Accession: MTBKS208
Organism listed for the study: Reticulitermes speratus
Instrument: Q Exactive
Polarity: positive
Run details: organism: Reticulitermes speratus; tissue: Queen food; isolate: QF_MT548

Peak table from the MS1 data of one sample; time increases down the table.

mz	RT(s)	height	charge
562.7371	2336	6.8e4	-
601.7404	2336	5.2e4	-
595.8091	2336	5.1e4	-
339.2894	2338	4.6e4	-
603.5332	2338	4.2e4	-
727.4893	2338	3.7e4	-
387.1364	2338	2.4e4	-
494.7497	2339	7.7e4	-
554.8693	2339	7.1e4	-
374.3265	2339	2.7e4	-
379.0136	2341	1.1e5	-
537.7471	2341	6.1e4	-
453.8093	2341	4.3e4	-
378.9780	2341	3.6e4	-
288.9186	2341	3.5e4	-
423.2750	2343	5.2e4	-
304.2925	2345	5.5e4	-
287.1765	2345	2.6e4	-
401.2617	2345	2.4e4	-
304.1988	2347	8.4e4	-
305.2687	2347	4.3e4	-
270.2063	2349	2.3e4	-
333.8765	2350	2.4e4	-
356.3888	2352	4.0e4	-
630.7852	2352	2.7e4	-
660.5052	2354	1.3e5	-
628.5518	2354	3.9e4	-
305.2359	2354	3.5e4	-
649.4804	2354	3.2e4	-
262.2015	2354	2.6e4	-
304.1939	2356	1.1e5	-
631.5280	2356	3.7e4	-
304.3175	2356	3.4e4	-
365.8662	2356	3.3e4	-
370.4042	2358	6.8e4	-
397.8139	2358	2.7e4	-
465.1445	2358	2.5e4	-
305.2688	2360	4.1e4	-
335.8446	2360	2.6e4	-
285.2429	2360	2.3e4	-
304.2769	2361	5.1e4	-
618.5229	2361	4.6e4	-
496.8081	2361	2.8e4	-
614.4841	2361	2.4e4	-
232.1907	2361	2.3e4	-
304.3028	2363	1.2e5	1
304.1897	2363	9.1e4	-
304.1982	2363	8.9e4	-
304.1845	2365	5.5e4	-
287.2083	2365	3.8e4	-
341.1721	2365	3.6e4	-
511.8004	2365	2.9e4	-
468.8067	2365	2.6e4	-
446.8883	2365	2.5e4	-
304.2044	2367	7.1e4	-
287.2004	2367	3.3e4	-
400.8192	2367	2.5e4	-
266.2326	2367	2.3e4	-
328.8850	2369	3.0e4	-
227.1639	2369	2.6e4	-
416.7931	2369	2.3e4	-
379.0136	2371	1.1e5	-
499.2053	2371	2.4e4	-
224.0999	2371	2.4e4	-
287.2431	2372	3.0e4	-
697.2273	2372	2.4e4	-
652.4117	2372	2.3e4	-
468.3048	2374	2.4e4	-
478.1783	2376	2.5e4	-
332.8319	2376	2.5e4	-
593.5980	2378	7.8e4	-
647.5016	2378	3.2e4	-
361.9127	2378	2.7e4	-
615.1809	2378	2.4e4	-
225.1848	2380	2.3e4	-
533.7516	2386	1.2e5	-
509.8481	2386	8.5e4	-
528.8605	2386	7.9e4	-
517.7782	2386	6.2e4	-
536.8223	2386	6.1e4	-
617.7139	2386	5.8e4	-
449.7895	2386	5.0e4	-
551.8784	2386	4.1e4	-
585.7661	2386	3.7e4	-
558.8050	2386	3.7e4	-
486.8926	2386	3.5e4	-
354.8161	2386	3.5e4	-
579.7581	2386	3.4e4	-
508.8283	2386	3.3e4	-
335.8450	2386	3.1e4	-
340.8380	2386	3.0e4	-
512.8227	2386	2.7e4	-
423.2753	2388	4.9e4	-
268.8546	2388	4.5e4	-
277.9098	2388	3.3e4	-
319.8720	2388	3.3e4	-
301.2014	2388	2.6e4	-
379.2491	2388	2.5e4	-
509.8132	2391	6.0e4	-
526.8757	2391	3.9e4	-
560.7381	2391	3.4e4	-
360.9909	2391	3.3e4	-
523.8653	2391	2.7e4	-
602.7419	2391	2.6e4	-
287.2003	2393	3.8e4	-
578.8371	2396	6.3e4	-
449.8156	2396	3.6e4	-
332.2793	2396	3.4e4	-
574.7788	2396	2.7e4	-
494.7496	2399	1.3e5	-
525.8643	2399	6.5e4	-
304.1784	2399	5.8e4	-
591.8153	2399	5.7e4	-
466.8508	2399	5.0e4	-
551.8594	2399	4.9e4	-
490.8168	2399	4.5e4	-
613.9163	2399	4.4e4	-
548.8802	2399	4.2e4	-
538.8333	2399	4.0e4	-
526.9085	2399	3.6e4	-
447.8198	2399	3.3e4	-
529.8599	2399	3.2e4	-
521.7726	2399	3.2e4	-
476.7768	2399	3.0e4	-
456.8431	2399	2.7e4	-
287.1758	2399	2.4e4	-
379.0136	2401	1.0e5	-
567.9113	2401	4.6e4	-
272.1860	2401	3.0e4	-
281.1658	2401	2.6e4	-
422.8042	2405	3.2e4	-
305.2360	2407	3.4e4	-
906.2594	2409	1.2e5	1
287.2383	2409	7.7e4	-
304.1997	2409	6.6e4	-
304.2822	2409	4.8e4	-
360.3105	2411	2.3e4	-
427.8386	2416	4.4e4	-
295.1522	2416	2.9e4	-
304.2979	2417	8.5e4	-
635.5019	2417	8.4e4	-
614.5722	2417	7.3e4	-
400.8193	2417	2.6e4	-
344.2275	2417	2.3e4	-
373.9631	2419	3.1e4	-
287.2430	2419	2.6e4	-
252.1231	2419	2.5e4	-
287.2083	2421	5.3e4	-
304.2870	2421	3.7e4	-
384.4201	2423	9.7e4	-
422.2901	2423	2.4e4	-
511.8000	2425	2.6e4	-
605.5494	2427	3.0e4	-
304.3078	2431	1.0e5	-
658.5103	2433	2.7e4	-
377.8456	2433	2.5e4	-
243.0427	2435	2.6e4	-
304.2818	2437	4.1e4	-
463.8794	2437	3.4e4	-
250.8678	2437	2.9e4	-
243.1592	2437	2.5e4	-
229.1798	2437	2.5e4	-
272.8512	2439	2.4e4	-
304.2248	2441	7.1e4	1
620.7070	2443	6.2e4	1
446.1209	2443	2.3e4	-
656.5828	2444	4.9e4	-
389.1119	2444	2.8e4	-
363.1725	2444	2.7e4	-
453.2064	2444	2.6e4	-
513.8430	2446	1.3e5	-
597.8047	2446	1.2e5	-
494.7495	2446	1.0e5	-
581.8299	2446	9.2e4	-
304.1977	2446	8.1e4	-
535.8258	2446	4.3e4	-
677.5117	2446	3.1e4	-
304.3228	2446	2.4e4	-
468.3048	2446	2.3e4	-
626.2352	2448	2.4e4	-
511.8723	2452	1.3e5	-
468.8455	2452	1.1e5	-
537.8075	2452	6.1e4	-
579.8364	2452	3.8e4	-
614.4841	2452	2.8e4	3
666.6038	2452	2.6e4	-
276.1210	2452	2.5e4	-
223.1485	2452	2.3e4	-
319.8720	2452	2.3e4	-
304.2769	2455	6.2e4	-
304.2931	2455	5.1e4	-
394.3529	2455	2.6e4	-
373.1211	2455	2.4e4	-
304.2718	2459	1.2e5	-
399.3469	2459	2.3e4	-
387.1367	2461	2.7e4	-
527.7745	2461	2.5e4	-
378.9778	2463	8.7e4	-
300.2024	2463	2.6e4	-
304.3036	2465	9.2e4	-
393.0655	2465	3.3e4	-
304.2977	2467	7.1e4	-
304.2035	2467	5.2e4	-
980.2785	2467	5.2e4	1
304.2247	2469	5.4e4	-
341.9561	2469	2.8e4	-
562.7368	2471	1.3e5	-
617.7140	2471	8.0e4	-
496.7453	2471	6.9e4	-
535.8253	2471	5.1e4	-
551.7985	2471	4.4e4	-
598.8071	2471	3.4e4	-
452.3220	2471	2.9e4	-
884.6748	2473	5.0e4	-
268.8545	2473	3.9e4	-
652.4113	2473	2.3e4	-
304.1890	2476	1.2e5	-
287.1708	2476	2.8e4	-
287.2763	2476	2.5e4	-
446.0069	2476	2.3e4	-
453.8087	2478	8.0e4	-
392.9939	2478	4.1e4	-
698.2560	2478	2.6e4	-
267.1593	2480	2.4e4	-
304.2769	2482	6.6e4	-
360.3108	2482	2.8e4	-
394.8741	2484	1.0e5	-
428.8200	2484	3.7e4	-
307.8375	2484	2.3e4	-
309.2033	2486	1.3e5	-
411.8646	2486	4.0e4	-
287.2083	2486	3.9e4	-
299.9104	2486	3.2e4	-
630.7853	2486	2.7e4	-
372.8809	2486	2.5e4	-
394.3529	2486	2.5e4	-
484.7809	2486	2.4e4	-
358.8349	2489	8.5e4	-
536.5769	2490	4.2e4	-
400.8193	2492	2.9e4	-
374.3265	2492	2.3e4	-
304.2249	2493	7.6e4	-
344.8585	2493	4.4e4	-
511.8295	2493	3.3e4	-
287.2004	2493	2.9e4	-
304.2819	2495	3.6e4	-
615.9114	2497	9.2e4	-
633.9575	2497	5.2e4	-
571.9056	2499	1.4e5	-
550.8747	2499	9.9e4	-
494.7495	2499	9.4e4	-
379.0135	2499	8.8e4	-
511.8722	2499	8.8e4	-
451.8141	2499	8.0e4	-
427.8144	2499	7.1e4	-
378.9779	2499	6.4e4	-
595.8091	2499	4.0e4	-
453.8095	2499	3.5e4	-
361.8718	2499	3.0e4	-
465.1446	2499	2.4e4	-
304.2977	2503	5.8e4	-
652.4117	2503	2.3e4	-
304.2147	2505	9.9e4	-
338.3422	2505	3.5e4	-
384.8455	2505	3.0e4	-
304.1897	2511	1.1e5	1
398.4356	2511	7.8e4	-
304.3133	2511	6.6e4	-
304.1790	2511	6.3e4	-
663.5332	2511	5.6e4	-
642.6034	2511	4.0e4	-
377.8456	2511	2.6e4	-
257.2107	2511	2.3e4	-
310.9127	2514	7.0e4	-
304.2930	2514	5.0e4	-
495.8263	2514	3.3e4	-
468.8069	2514	3.2e4	-
385.8169	2514	2.8e4	-
480.8342	2514	2.5e4	-
304.1982	2517	1.0e5	-
287.2715	2517	3.8e4	-
295.1521	2517	3.0e4	-
479.8529	2521	3.2e4	-
453.2064	2521	2.5e4	-
304.1937	2523	1.0e5	-
276.8712	2523	7.5e4	-
1056.2951	2523	2.9e4	-
310.2069	2525	3.1e4	-
510.7836	2527	5.6e4	-
256.2632	2527	2.4e4	-
287.2004	2528	3.3e4	-
648.7380	2528	2.6e4	-
443.8126	2530	3.6e4	-
335.2212	2530	2.6e4	-
285.2210	2530	2.4e4	-
226.9516	2532	4.9e4	-
412.8463	2532	4.0e4	-
416.3736	2532	2.3e4	-
684.6138	2533	4.5e4	-
705.5431	2533	2.4e4	-
397.8141	2533	2.3e4	-
225.1023	2533	2.3e4	-
304.2870	2536	3.7e4	-
511.8294	2536	3.1e4	-
527.7749	2536	2.9e4	-
363.1723	2536	2.5e4	-
412.4512	2538	9.7e4	1
287.2767	2538	3.6e4	-
304.3079	2540	1.3e5	-
478.8358	2540	8.6e4	-
395.8914	2540	4.3e4	-
349.8500	2542	2.3e4	-
304.2819	2544	3.7e4	-
318.2633	2546	2.9e4	-
630.7849	2546	2.7e4	-
374.3265	2548	2.7e4	-
295.1522	2548	2.3e4	-
360.8328	2551	2.7e4	-
255.1590	2552	2.8e4	-
305.2688	2554	4.2e4	-
360.3107	2554	2.3e4	-
526.7579	2558	2.7e4	-
287.2082	2559	4.8e4	-
316.9414	2562	2.6e4	-
484.7806	2565	2.7e4	-
270.8548	2565	2.3e4	-
266.2326	2568	2.4e4	-
304.3086	2570	8.6e4	-
304.2933	2570	6.0e4	-
304.3029	2572	1.1e5	1
290.8473	2572	8.1e4	-
287.2711	2572	3.4e4	-
292.8452	2572	2.6e4	-
250.8678	2575	3.3e4	-
304.1912	2581	1.1e5	1
287.2083	2581	4.7e4	-
305.2359	2581	3.7e4	-
287.1701	2581	2.9e4	-
304.3132	2583	4.0e4	-
445.8331	2583	2.5e4	-
304.2934	2586	6.2e4	-
287.2431	2586	2.7e4	-
225.1485	2586	2.6e4	-
281.1654	2586	2.4e4	-
304.1843	2589	5.7e4	-
304.2248	2591	5.6e4	-
343.8767	2591	4.9e4	-
287.2003	2591	3.1e4	-
462.8617	2593	6.4e4	-
500.7544	2593	2.3e4	-
410.8483	2595	1.3e5	-
426.8222	2595	1.1e5	-
522.5613	2597	7.4e4	-
260.8976	2597	5.3e4	-
494.8098	2600	8.4e4	-
248.8706	2600	5.7e4	-
445.4084	2602	2.4e4	-
909.2573	2602	2.3e4	-
316.8574	2604	2.5e4	-
530.8496	2605	2.9e4	-
328.8850	2605	2.6e4	-
260.1936	2607	6.3e4	-
698.2559	2607	2.5e4	-
287.2753	2609	2.4e4	-
244.9236	2609	2.3e4	-
266.8418	2610	3.9e4	-
614.8111	2610	2.4e4	-
349.8501	2610	2.3e4	-
304.2248	2612	6.2e4	-
712.6457	2614	2.4e4	-
304.2874	2616	3.4e4	-
290.2306	2616	2.6e4	-
265.2160	2616	2.3e4	-
378.9004	2618	4.6e4	-
511.8294	2620	3.0e4	-
315.2525	2620	2.7e4	-
467.8030	2624	5.5e4	-
571.9053	2625	1.3e5	-
569.9059	2625	1.0e5	-
530.9033	2625	1.0e5	-
513.8427	2625	9.2e4	-
511.8722	2625	8.1e4	-
597.8042	2625	7.4e4	-
633.9580	2625	7.2e4	-
451.8144	2625	6.1e4	-
550.8754	2625	6.1e4	-
445.7901	2625	4.1e4	-
379.0137	2625	3.5e4	-
304.3180	2625	2.4e4	-
392.9940	2629	2.8e4	-
593.8100	2631	1.2e5	-
577.8360	2631	1.2e5	-
527.8592	2631	8.6e4	-
615.9115	2631	8.2e4	-
553.8585	2631	6.9e4	-
304.2820	2631	4.5e4	-
554.8691	2631	4.4e4	-
533.7526	2631	3.9e4	-
562.7370	2631	3.8e4	-
378.9775	2631	2.5e4	-
